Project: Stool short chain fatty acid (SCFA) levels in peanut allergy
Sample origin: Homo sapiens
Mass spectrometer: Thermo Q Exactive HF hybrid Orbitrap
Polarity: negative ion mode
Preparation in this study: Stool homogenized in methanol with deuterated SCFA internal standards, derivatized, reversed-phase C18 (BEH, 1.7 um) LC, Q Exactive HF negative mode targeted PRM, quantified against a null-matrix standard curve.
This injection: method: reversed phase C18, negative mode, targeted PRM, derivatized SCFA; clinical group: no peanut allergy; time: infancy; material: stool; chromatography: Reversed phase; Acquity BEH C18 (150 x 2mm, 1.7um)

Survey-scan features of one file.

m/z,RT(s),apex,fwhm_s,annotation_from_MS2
171.9331,271,5.0e4,65,
159.0402,273,6.6e4,79,
188.0227,273,5.7e4,108,
169.0247,273,5.6e4,43,
198.0515,274,9.0e4,73,
151.0140,275,5.1e4,46,
176.0225,276,5.6e4,118,
213.0626,276,6.3e4,61,
195.0518,279,1.1e5,89,
249.0630,279,6.2e4,51,
225.0627,280,1.1e5,71,
171.0403,280,7.5e4,47,
186.0515,280,7.5e4,81,
227.0785,280,7.4e4,70,
184.0277,280,5.9e4,76,
294.0846,280,5.6e4,50,
293.1006,280,5.5e4,92,
291.0849,281,5.2e4,75,
153.0296,281,1.7e5,74,
156.0406,281,1.4e5,75,
167.0454,281,1.2e5,81,
233.0679,281,1.2e5,99,
266.0896,281,1.1e5,11,
185.0560,281,9.8e4,44,
161.0115,281,8.8e4,76,
166.0250,281,8.8e4,57,
153.0409,281,8.1e4,96,
264.0740,281,8.0e4,63,
222.0629,281,7.5e4,67,
184.0357,281,6.6e4,49,
305.1006,281,6.5e4,77,
202.0386,281,6.3e4,75,
165.0297,281,6.0e4,61,
228.0624,281,5.3e4,38,
155.9905,282,1.1e5,92,
154.0249,283,9.2e4,99,
173.9255,283,7.9e4,101,
282.0845,284,5.5e4,59,
276.0740,286,5.4e4,56,
158.0561,286,5.2e4,3,
197.0675,287,1.4e5,86,
212.0673,289,1.2e5,76,
255.0736,290,5.9e4,46,
254.0896,290,5.5e4,86,
251.0786,290,1.1e5,44,
154.9415,291,5.1e4,106,
237.0628,291,1.0e5,76,
252.0738,291,7.5e4,68,
290.0898,291,6.4e4,69,
267.0736,291,5.3e4,57,
174.0302,292,5.8e4,72,
158.0561,292,5.2e4,5,
192.0409,294,8.3e4,81,
210.0517,294,1.1e5,53,
194.0677,304,9.3e4,86,
263.0788,320,2.6e5,6,
224.0674,337,9.2e4,10,
180.0408,343,4.5e5,11,
320.0502,344,6.2e4,5,
238.0833,344,4.1e5,6,
252.0627,344,8.7e5,6,C10H10N3O5-
253.0660,346,1.1e5,5,
197.1243,351,8.1e4,2,
226.9658,351,9.2e4,257,
265.0944,352,9.2e4,5,
197.1255,352,1.1e5,2,
221.0789,352,5.1e4,17,
196.0674,353,1.1e5,5,
178.0250,353,6.4e4,5,
198.0726,353,1.9e5,7,
181.0803,354,2.7e5,7,
174.0302,354,5.4e4,21,
341.9985,354,5.3e4,7,
197.0753,354,1.8e7,7,
233.0524,354,5.3e5,7,
194.0566,355,1.8e7,7,
230.0336,355,5.0e5,6,
232.0307,355,1.8e5,7,
196.0692,355,1.3e5,8,
212.8344,355,6.9e4,116,
265.0637,355,6.6e4,7,
178.0615,355,5.9e5,12,
195.0540,355,1.6e5,6,
214.8327,356,5.5e4,115,
193.0489,356,1.5e5,7,
197.1246,356,1.2e5,2,
197.0274,356,1.1e5,3,
187.0065,356,9.1e4,53,
262.0447,356,6.2e4,8,
248.9605,357,1.0e5,307,
159.9785,357,6.1e4,325,
209.0676,358,2.6e5,142,
174.0302,358,6.5e4,14,
266.0784,375,2.5e5,5,
353.1471,376,8.9e4,6,
257.0683,388,5.1e4,5,
174.0302,395,5.1e4,19,
210.0782,407,1.3e5,52,
208.0836,407,1.0e5,156,
187.0731,409,5.8e4,14,
234.0519,412,2.9e5,5,
187.0968,414,9.5e4,24,
212.0938,415,9.6e4,72,
213.0891,416,1.3e5,58,
187.0731,419,6.1e4,12,
213.0484,421,1.1e5,2,
187.0730,422,5.1e4,2,
250.0842,423,1.1e5,6,
236.9293,423,5.3e4,33,
214.1008,424,2.9e5,5,
187.0731,424,6.8e4,2,
199.1244,424,5.8e4,5,
213.1036,424,2.6e7,5,
197.1087,424,3.0e5,5,
249.0807,424,8.2e5,5,
212.0976,424,6.7e5,5,
251.0779,424,3.0e5,7,
281.0919,424,9.6e4,5,
358.0269,424,6.6e4,5,
276.1000,424,6.3e4,8,
310.9312,425,5.8e4,171,
209.0696,426,1.2e5,5,
192.0773,426,2.4e5,7,
207.0647,426,8.4e4,6,
208.0723,427,1.4e7,6,
244.0494,427,3.9e5,6,
194.0929,427,6.2e4,10,
276.0602,427,5.1e4,5,
187.0729,427,5.1e4,3,
203.9391,428,1.4e5,11,
205.8394,428,8.6e4,9,
221.8001,428,6.4e4,16,
187.0730,431,5.6e4,3,
174.0301,434,6.2e4,7,
187.0731,440,6.2e4,13,
174.0302,443,5.4e4,7,
160.9752,445,6.7e4,356,
187.0731,445,6.3e4,2,
187.0729,447,6.3e4,3,
266.0784,448,6.8e5,6,
234.0519,448,2.7e5,6,
187.0729,450,5.9e4,3,
272.0348,455,9.3e4,5,
187.0731,455,7.6e4,4,
174.0301,455,5.2e4,9,
187.0730,456,7.0e4,1,
210.0516,457,8.3e4,7,
187.0728,457,6.8e4,3,
187.0731,459,5.9e4,3,
286.0835,462,2.5e5,5,
187.0731,462,6.9e4,1,
187.0728,463,6.1e4,1,
187.0732,466,6.8e4,4,
174.0301,466,6.0e4,8,
299.0900,466,5.4e4,22,
261.0741,466,5.1e4,13,
207.8363,468,6.8e4,7,
197.8074,468,5.6e4,7,
205.8392,468,5.6e4,14,
187.0730,470,7.2e4,5,
174.0301,476,5.5e4,9,
225.0992,476,6.7e4,20,
277.0945,476,5.1e4,3,
322.1059,479,5.1e4,17,
174.0301,479,5.3e4,3,
187.0731,479,7.4e4,7,
280.0943,482,1.5e5,7,
224.0940,483,9.9e4,26,
187.0732,483,7.6e4,6,
174.0301,486,6.2e4,10,
187.0729,487,7.3e4,3,
187.0731,488,6.8e4,2,
284.1154,491,6.0e4,8,
323.0841,492,5.4e4,5,
231.0630,492,5.2e4,9,
228.0991,492,5.1e4,15,
225.1069,493,4.3e7,6,
209.1119,493,4.7e5,12,
226.1041,493,4.7e5,6,
451.2221,493,9.9e4,4,
224.0993,493,1.5e5,5,
203.9369,493,5.4e4,8,
185.0576,493,5.3e4,7,
182.0928,493,5.2e4,13,
166.0249,494,7.4e4,6,
170.0352,494,5.1e4,27,
189.0411,494,1.6e5,30,
222.0786,494,1.0e5,6,
222.0993,494,1.0e5,22,
187.0731,494,8.7e4,5,
174.0300,494,8.6e4,5,
185.0561,494,8.5e4,15,
322.1164,494,6.8e4,6,
206.0758,494,6.8e4,8,
276.0738,494,6.7e4,5,
365.1482,494,6.5e4,15,
165.0297,494,6.2e4,18,
367.1274,494,6.2e4,7,
281.0899,494,6.1e4,4,
300.1103,494,6.0e4,5,
346.1270,494,6.0e4,15,
163.0252,494,5.8e4,6,
153.0489,494,5.7e4,19,
265.1056,494,5.5e4,12,
246.0632,494,5.5e4,20,
269.0897,494,5.4e4,3,
261.0743,494,5.4e4,10,
233.0871,494,5.3e4,13,
273.0744,494,5.1e4,6,
177.0662,494,5.0e4,5,
199.0825,494,5.7e4,15,
333.1320,494,5.2e4,9,
272.1267,494,5.1e4,8,
211.0389,494,5.1e4,15,
225.1674,495,3.1e5,4,
229.1320,497,8.3e4,5,
277.0093,498,5.3e4,6,
254.0604,498,4.1e5,5,C10H12N3O3S-
205.9659,498,5.4e4,5,
261.0840,499,1.4e6,5,
225.0470,499,3.3e5,2,
258.0653,499,2.4e5,6,
225.1650,499,2.0e5,3,
293.0949,499,1.8e5,5,
288.1034,499,1.0e5,5,
309.1397,499,7.5e4,5,
370.0298,499,7.5e4,6,
271.1129,499,6.9e4,5,
451.2221,500,1.1e5,4,
211.1276,500,9.4e4,6,
260.0621,501,7.6e4,6,
225.1674,501,2.5e5,3,
252.0891,501,1.3e5,6,
187.0732,501,1.2e5,3,
268.1053,501,6.8e4,11,
251.0687,501,6.3e4,14,
358.1273,501,6.3e4,16,
174.0495,501,6.1e4,9,
354.1323,501,5.8e4,10,
218.0569,501,5.7e4,6,
216.0776,501,5.3e4,3,
363.1328,501,5.0e4,22,
222.0883,501,1.1e7,6,C10H12N3O3-
206.0931,501,1.5e5,7,
174.0301,501,7.6e4,13,
241.0731,501,5.3e4,12,
150.0299,502,7.4e4,8,
293.1158,502,5.9e4,20,
185.0576,502,5.9e4,5,
260.0902,502,5.6e4,15,
357.1432,502,5.1e4,9,
177.0663,503,5.2e4,17,
285.9087,504,5.6e4,38,
203.9369,504,6.7e4,8,
187.0732,504,1.1e5,5,
163.0252,504,5.6e4,12,
282.0998,504,5.3e4,25,
187.0729,508,7.9e4,2,
215.0763,509,5.2e4,19,
174.0300,509,6.8e4,2,
263.0786,510,5.8e4,4,
174.0299,511,6.3e4,3,
174.0301,514,6.4e4,8,
187.0732,515,9.4e4,3,
346.1047,517,5.8e4,5,
300.0991,518,8.7e4,5,
187.0732,520,1.1e5,8,
174.0301,522,6.1e4,8,
227.0573,522,5.0e4,17,
203.9391,527,9.5e4,15,
187.0732,527,9.9e4,3,
387.1063,527,8.9e5,6,
388.1095,528,1.6e5,5,
282.0998,528,6.2e4,24,
170.0352,528,5.2e4,13,
277.0095,529,5.4e4,1,
262.0847,530,5.1e4,12,
187.0732,530,1.1e5,6,
269.0458,534,1.9e5,5,
203.9390,535,6.9e4,11,
187.0732,536,1.0e5,4,
174.0301,536,7.1e4,4,
156.0308,536,6.8e4,35,
326.1010,536,5.6e4,10,
322.1167,536,5.2e4,9,
165.9782,539,8.0e4,5,
205.9659,541,5.2e4,44,
187.0732,541,1.1e5,3,
174.0300,541,6.6e4,3,
187.0732,543,1.3e5,8,
284.1154,544,5.7e4,36,
402.1249,544,5.4e4,4,
401.1218,545,3.1e5,5,
227.0573,546,5.3e4,31,
215.1285,546,1.4e5,6,
311.1012,547,5.1e4,17,
189.0412,547,1.7e5,56,
186.0515,547,7.8e4,114,
254.0897,547,6.4e4,51,
344.1115,547,5.7e4,4,
346.1270,547,5.4e4,34,
199.0832,547,5.4e4,4,
161.0115,547,5.2e4,22,
263.1150,547,5.1e4,13,
358.1273,547,5.1e4,9,
238.1097,547,5.1e4,12,
284.1154,548,5.7e4,13,
229.0497,548,5.6e4,84,
261.0742,548,5.4e4,50,
381.1434,548,5.8e4,19,
174.0301,550,7.9e4,9,
202.0807,550,5.5e4,4,
187.0733,550,1.4e5,7,
254.0794,550,7.7e4,40,
254.0686,550,7.2e4,30,
369.1431,550,5.7e4,42,
229.1092,550,5.5e4,5,
344.1478,550,5.5e4,26,
363.1328,550,5.1e4,37,
321.1317,550,5.2e4,12,
290.1010,551,5.3e4,8,
304.1165,552,6.8e4,41,
333.1221,552,6.0e4,24,
233.0870,552,5.8e4,39,
205.0919,552,5.6e4,14,
251.0686,552,5.5e4,22,
318.1212,552,5.3e4,20,
277.0947,552,6.0e4,42,
326.1010,552,5.2e4,27,
170.0352,552,5.2e4,10,
268.1055,553,6.1e4,20,
259.0839,553,5.9e4,25,
260.0902,553,5.5e4,13,
333.1320,553,5.4e4,54,
302.1372,553,5.4e4,27,
170.0563,554,2.9e5,56,
224.0674,554,7.5e4,32,
366.1434,554,6.2e4,34,
190.0384,554,6.0e4,40,
348.1328,554,5.9e4,29,
281.0795,554,5.7e4,11,
198.0668,554,5.7e4,12,
282.0998,554,5.6e4,10,
161.0115,554,5.5e4,9,
159.0402,554,5.2e4,55,
211.0389,554,5.2e4,12,
165.0297,554,5.1e4,8,
300.1104,554,5.1e4,10,
281.0899,554,5.1e4,4,
200.0825,554,5.1e4,15,
283.1314,555,6.1e4,36,
407.2806,556,1.3e5,5,
453.2863,556,1.8e5,5,
229.1092,559,5.3e4,3,
203.9386,559,6.6e4,10,
277.0094,559,5.3e4,10,
260.0901,560,5.7e4,7,
236.1039,560,1.8e6,5,C11H14N3O3-
295.1313,562,6.1e4,14,
318.1321,562,5.6e4,43,
233.9845,563,5.1e4,8,
229.1654,564,5.0e5,5,
246.1577,564,4.5e5,5,
242.1763,564,2.0e5,6,
308.1564,564,1.1e5,5,
228.1591,564,6.9e4,5,
233.1546,564,5.9e4,12,
390.0834,564,5.2e4,3,
245.1603,564,4.2e7,5,
244.1543,564,5.3e6,5,
281.1373,564,1.2e6,5,
280.1311,564,1.9e5,6,
313.1482,564,1.8e5,5,
491.3288,564,1.5e5,4,
231.1811,564,8.7e4,5,
243.1481,565,6.5e5,6,
291.1662,565,1.2e5,4,
329.1931,565,1.0e5,6,
343.1277,565,8.6e4,8,
205.9659,565,6.4e4,28,
177.0663,565,5.2e4,22,
341.1481,565,5.8e4,54,
332.1115,565,5.7e4,33,
242.1417,566,9.1e4,5,
352.1277,566,6.1e4,8,
216.0775,566,5.5e4,49,
174.0858,566,5.1e4,5,
334.1170,566,5.1e4,5,
263.0787,566,5.1e4,3,
276.1004,567,7.2e4,42,
163.0982,567,5.2e4,6,
236.1039,568,2.3e6,5,C11H14N3O3-
239.1050,568,2.0e5,18,
358.1273,568,6.0e4,14,
362.1485,568,5.5e4,4,
265.1209,568,5.3e4,34,
205.0919,568,5.2e4,9,
337.1534,568,5.0e4,21,
268.1055,568,6.9e4,7,
322.1423,568,5.6e4,19,
